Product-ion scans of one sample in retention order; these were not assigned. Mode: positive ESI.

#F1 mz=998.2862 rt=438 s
998.286 100
371.102 17
355.070 14
445.121 11
429.092 11
963.246 8
503.108 6
341.021 4
281.051 4
519.137 2
945.692 2
297.083 2
995.080 1
415.038 1
810.599 1
184.074 1
267.000 1
299.067 1
963.685 1
599.504 1
575.512 1
962.699 1

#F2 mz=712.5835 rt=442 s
369.351 100
712.580 60
367.335 25
677.553 12
370.358 6
291.196 6
677.528 5
383.328 5
659.541 4
309.199 4
147.115 3
161.135 3
365.319 3
273.185 3
309.212 3
219.212 3
277.217 3
243.210 3

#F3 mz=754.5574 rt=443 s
369.352 100
613.553 18
719.558 15
737.566 7
351.217 6
701.550 6
333.206 6
370.356 4
369.224 3

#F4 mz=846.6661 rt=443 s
788.612 100
184.073 15
828.676 3
829.287 3

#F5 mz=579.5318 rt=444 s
579.531 100
534.458 46
562.453 14
369.352 4
478.401 2
561.440 2

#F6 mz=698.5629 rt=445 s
369.351 100
698.573 63
367.335 48
663.554 23
383.330 21
681.572 13
370.355 8
161.133 4
295.189 4
371.357 4
385.346 4
680.568 3
135.117 3
575.476 3

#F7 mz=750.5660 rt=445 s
750.567 100
369.352 76
733.538 12
715.540 8
365.198 7
732.547 5
347.185 5
383.365 3
381.350 3
161.132 2

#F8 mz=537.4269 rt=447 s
369.349 100
535.685 16
169.095 15
504.110 12
370.346 12
147.129 6
193.202 6
281.294 6
520.470 5
520.531 5
500.238 5
109.107 5
151.083 5
189.164 4
147.120 4

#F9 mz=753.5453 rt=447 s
370.355 100
369.351 80
718.547 13
736.557 12
349.200 9
385.206 7
367.209 7
350.205 5
331.189 5
368.213 4
700.533 4
332.194 3
161.132 3

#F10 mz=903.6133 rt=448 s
850.695 100
799.509 60
219.174 36
868.701 15
816.622 15
816.648 14
743.462 9
886.695 8
632.334 8
362.177 7
768.590 7
363.180 7
815.637 7
782.517 6
249.183 6
686.377 6
788.619 5
843.547 5
524.265 5
849.679 5
885.650 4
885.710 4

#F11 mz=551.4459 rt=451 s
369.351 100
551.453 12
183.099 7
165.091 6
287.270 4
161.131 4
147.114 4
257.231 3

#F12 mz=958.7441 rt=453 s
369.351 100
568.470 49
551.444 39
923.690 19
905.684 17
183.100 15
575.500 15
391.282 8
941.705 6
577.519 4
887.669 3
941.555 3
940.701 3

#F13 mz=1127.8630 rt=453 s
1127.865 100
737.587 59
736.580 36
369.349 33
370.353 22
575.437 21
573.422 19
720.563 13
574.425 11
702.553 9
719.568 9
351.218 7
576.438 5
701.557 5
735.569 4
577.420 4
1110.865 3
577.450 3
1110.935 3
392.290 3
369.380 2
577.472 2

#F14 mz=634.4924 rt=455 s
313.274 100
599.502 83
617.512 58
287.237 20
361.272 16
269.226 10
203.180 6
369.351 5
339.290 5

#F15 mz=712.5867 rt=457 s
369.351 100
712.581 68
677.550 31
367.337 17
293.211 11
695.557 10
309.205 10
385.342 6
659.529 4
291.195 4
243.212 4
161.133 3

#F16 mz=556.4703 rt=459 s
369.351 100
556.465 35
397.384 28
539.450 10
539.425 5
161.133 4
151.074 4
383.366 4
135.115 3
243.216 3
257.223 3
147.118 3

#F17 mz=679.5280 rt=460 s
385.340 100
384.337 92
383.332 56
369.353 45
663.445 15
370.363 11
311.182 10
495.260 10
607.394 10
311.204 8
365.325 8
371.345 7
133.096 5
310.209 4
287.265 4
663.465 4

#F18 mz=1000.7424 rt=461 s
1000.744 100
947.717 23
575.503 16
965.709 10
610.538 8
391.285 6
577.509 6
337.276 3
835.660 2
313.278 2
929.668 2
339.298 2
637.462 2
665.510 2
501.358 2
623.505 2
599.493 2
610.514 2
573.483 2
661.471 2
645.473 2
983.735 1

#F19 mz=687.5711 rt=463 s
369.350 100
687.561 76
669.554 28
383.325 9
670.544 9
301.213 8
652.545 7
319.226 6
370.355 5
243.216 5
81.070 4
652.518 4
371.357 4
273.254 3
301.227 3

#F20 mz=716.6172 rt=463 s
369.351 100
716.611 32
581.490 6
663.570 5
681.571 4
295.226 3

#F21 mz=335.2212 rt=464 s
335.225 100
149.026 35
317.222 29
256.961 20
131.082 9
119.091 9
281.190 3
165.086 3
139.069 2

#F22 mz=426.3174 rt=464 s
426.322 100
162.948 11
264.269 10
417.323 9
162.966 2
404.306 2

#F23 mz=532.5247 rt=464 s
515.412 100
532.530 84
151.096 46
329.216 36
143.015 27
333.292 11
515.494 7
89.061 5
161.027 5
435.358 3

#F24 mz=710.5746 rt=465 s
369.350 100
710.579 62
693.544 13
325.202 10
307.189 10
437.330 9
549.486 6
289.178 5
675.528 4
439.336 4
577.510 4

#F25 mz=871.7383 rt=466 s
813.681 100
184.073 13
871.729 13

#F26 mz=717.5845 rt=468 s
370.354 100
369.351 94
699.548 19
349.198 14
184.073 10
582.494 9
331.189 8
371.358 7
682.580 6
664.574 5
700.536 4
161.132 4
542.472 3
700.586 3

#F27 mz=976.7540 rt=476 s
976.745 100
923.712 24
941.718 15
577.523 6
599.496 4
623.500 3
615.503 3
791.577 2
661.475 2
391.286 2
575.496 2
941.662 2
369.351 1
551.492 1
841.643 1
663.488 1
637.486 1
959.751 1
959.717 1
313.274 1
477.362 1
339.288 1

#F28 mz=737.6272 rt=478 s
370.355 100
369.351 77
720.560 32
351.214 27
369.209 20
702.553 18
352.219 13
333.205 8
315.195 5
334.208 5
316.199 4
161.132 4
684.543 4
147.117 3

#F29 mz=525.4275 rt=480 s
369.351 100
426.315 19
369.364 18
184.070 13
243.222 10
147.113 4

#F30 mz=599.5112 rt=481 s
599.514 100
231.100 37
59.063 21
564.498 4
370.354 1

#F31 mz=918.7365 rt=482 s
918.727 100
883.698 24
575.503 14
865.690 11
901.708 9
627.457 6
577.517 4
645.474 4
603.462 4
900.711 3
549.491 3
551.501 3
627.477 3
619.450 3
915.792 2
184.073 2
339.286 2
601.449 2
479.336 2
505.389 2
573.484 1
573.505 1

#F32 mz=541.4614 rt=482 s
369.352 100
370.349 18
259.240 17
524.489 14
328.196 6
492.494 5
187.159 4
81.071 4
135.111 4

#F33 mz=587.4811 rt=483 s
552.506 100
587.475 79
369.348 76
370.352 35
313.272 13
219.138 12
314.271 8
257.221 8
161.133 5
314.285 5
189.175 5
179.182 4
157.098 3

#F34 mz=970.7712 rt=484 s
970.762 100
917.721 15
935.727 15
577.518 11
575.500 6
601.518 6
953.730 5
899.714 4
603.533 4
653.478 3
679.490 3
635.465 2
576.497 2
661.474 2
952.763 2
599.492 1
655.488 1
637.480 1
743.551 1
807.647 1
869.666 1
809.620 1

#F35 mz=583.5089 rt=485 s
369.352 100
370.349 26
161.135 16
370.371 8
583.508 7
523.439 7
135.116 7
175.147 5
287.271 5
219.172 5
147.121 4

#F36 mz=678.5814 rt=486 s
678.576 100
88.114 19
369.350 16
384.332 8
383.331 6
293.173 5
370.352 4
642.618 4
661.503 4
661.564 4
661.540 2
59.065 2
580.536 1
661.528 1
661.427 1
660.542 1
161.134 1
205.190 1
383.356 1
310.225 1
277.219 1
259.236 1

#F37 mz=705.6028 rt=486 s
369.349 100
370.352 85
688.569 19
371.361 10
687.565 9
319.222 8
670.568 8
337.236 6
411.361 5
161.133 5
536.454 5
318.212 5
175.145 4
287.272 4
317.215 4
248.244 4
337.209 4
147.118 4
301.220 3
176.156 3
193.195 3

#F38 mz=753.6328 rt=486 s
578.521 100
370.354 89
369.350 79
480.341 54
577.519 29
479.335 28
454.320 23
453.321 20
384.369 19
718.558 17
693.496 13
736.594 13
383.369 10
718.600 10
147.118 8
700.563 8
686.557 7
368.332 7
633.473 7
161.130 6
718.511 6
332.190 6

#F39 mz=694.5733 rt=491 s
694.571 100
579.532 46
369.352 21
677.556 4
326.230 3
636.533 2
370.361 1

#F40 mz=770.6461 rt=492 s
577.517 100
735.605 34
437.323 23
411.309 19
369.352 17
703.554 8
370.353 8
371.359 8
710.567 4
721.571 3

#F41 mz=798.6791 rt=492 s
780.665 100
798.671 71
618.615 43
264.267 21
391.286 11
600.608 11
465.359 5
636.626 5
763.635 4
439.338 4
577.518 4
605.541 3
369.349 3

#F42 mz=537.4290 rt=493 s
369.351 100
477.334 10
327.957 10
282.051 9
416.040 8
281.043 8
203.182 6
520.148 6
519.492 6
463.483 6
504.095 4
342.017 4
326.959 4
149.136 3
135.120 3

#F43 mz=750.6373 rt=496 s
397.382 100
750.626 59
369.350 19
383.369 19
697.587 10
715.595 9
733.578 8
577.514 5
565.456 4
451.341 3
351.212 3
161.131 3

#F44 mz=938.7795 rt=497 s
391.284 100
548.502 55
475.415 36
419.352 20
149.025 16
880.682 11
903.722 9
878.632 9
279.160 8
369.354 7
167.035 7
575.500 7
921.783 7
531.483 6
920.670 5
261.145 5
577.526 4
639.357 4
579.538 4
921.692 3
771.661 3

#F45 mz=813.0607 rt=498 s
794.687 100
632.633 49
264.268 30
184.073 19
614.627 13
650.647 8
479.372 5
795.707 5
453.351 5
577.519 4
369.355 4
282.282 4

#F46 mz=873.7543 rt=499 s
815.698 100
184.073 14

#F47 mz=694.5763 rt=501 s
579.536 100
694.568 79
369.352 77
677.550 25
309.206 11
367.336 11
293.216 5
291.193 5
147.116 4

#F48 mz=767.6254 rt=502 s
398.387 100
397.384 72
494.391 64
578.522 55
468.375 50
493.388 38
467.373 28
732.603 21
369.352 18
370.354 17
577.523 12
88.113 10
399.215 7
750.605 7
714.597 7
749.639 6
336.224 6
384.377 6
317.208 6
161.134 6
750.553 5
239.237 5

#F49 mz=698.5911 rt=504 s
369.352 100
663.573 18
295.226 11
370.354 8
367.334 7
681.583 4
371.359 4
579.524 3
277.217 3

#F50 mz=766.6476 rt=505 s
766.650 100
493.386 37
467.370 29
577.515 25
397.381 19
369.352 3
749.610 2
731.604 2
713.589 1
605.540 1

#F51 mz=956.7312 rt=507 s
921.729 100
903.737 75
621.486 24
577.517 21
579.523 16
578.520 15
665.509 13
575.499 11
639.492 10
939.743 9
619.471 8
603.529 8
605.541 6
821.671 5
337.273 5
595.465 4
938.731 4
797.629 4
604.536 4
637.476 4
641.510 3
647.491 3

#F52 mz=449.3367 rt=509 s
449.338 100
59.063 97
368.326 4

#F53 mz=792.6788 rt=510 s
792.673 100
493.387 42
603.532 16
519.403 11
88.113 11
775.635 4
577.514 3
491.370 1

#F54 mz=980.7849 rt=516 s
980.776 100
603.533 16
927.733 14
945.750 13
663.495 4
963.707 3
641.506 3
627.520 2
577.522 2
601.517 2
339.293 2
629.546 1
795.614 1
307.205 1
665.506 1
661.486 1
962.776 1
664.516 1
625.532 1
602.512 1
579.537 1
683.463 1

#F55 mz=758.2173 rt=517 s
758.218 100
503.105 13
281.049 13
429.087 8
341.017 6
415.034 5
355.070 5
184.073 5
221.085 4
299.061 3
369.348 1
326.965 1
147.065 1
359.026 1
207.030 1
741.190 1
295.099 1
400.983 1
149.043 1
225.041 1
267.000 1
369.119 1

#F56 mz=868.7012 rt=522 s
868.691 100
851.680 39
575.500 17
595.430 12
369.350 7
571.432 7
603.531 4
184.072 3
808.542 3
483.329 3
810.596 2
597.454 2
569.420 2
573.490 1
563.491 1

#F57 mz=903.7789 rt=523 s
630.479 100
606.478 74
576.504 63
629.476 44
886.716 42
605.474 39
575.501 32
293.210 20
868.703 18
632.493 15
604.462 12
294.214 9
603.459 6
631.488 6

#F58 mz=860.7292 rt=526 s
825.693 100
860.720 61
597.486 9
547.469 7
843.687 7
545.454 5
807.676 4
549.482 3

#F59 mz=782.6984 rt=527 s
782.694 100
102.128 26
184.072 8
369.349 4
103.132 2
397.378 2
747.567 1
747.622 1
765.570 1
509.409 1

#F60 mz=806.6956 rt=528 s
806.693 100
102.128 21
505.390 7
507.399 6
789.647 4
533.424 3
184.071 3
479.374 2
605.549 2
579.539 1
495.434 1
549.479 1
561.447 1
88.116 1
789.689 1
519.408 1
369.352 1
491.373 1
60.085 1

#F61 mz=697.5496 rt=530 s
370.355 100
369.352 69
680.568 18
293.211 12
311.221 11
294.214 8
312.225 7

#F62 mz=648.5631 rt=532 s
369.351 100
648.563 83
613.600 41
631.528 13
529.452 11
361.347 9
370.351 8
203.107 6
529.472 6
161.099 5
203.176 5
161.133 4
630.625 4
473.419 4
258.281 4
147.118 4
189.165 3
360.359 3

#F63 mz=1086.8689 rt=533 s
369.351 100
696.591 63
1086.863 49
679.563 33
311.222 23
293.212 13
391.282 4

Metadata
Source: Rattus norvegicus
Genotype: low capacity runner
Material: plasma
Method: reversed phase LC-QTOF
Time: 52 weeks of diet
Treatment: caloric restriction 40%
Feeding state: Fed
Title: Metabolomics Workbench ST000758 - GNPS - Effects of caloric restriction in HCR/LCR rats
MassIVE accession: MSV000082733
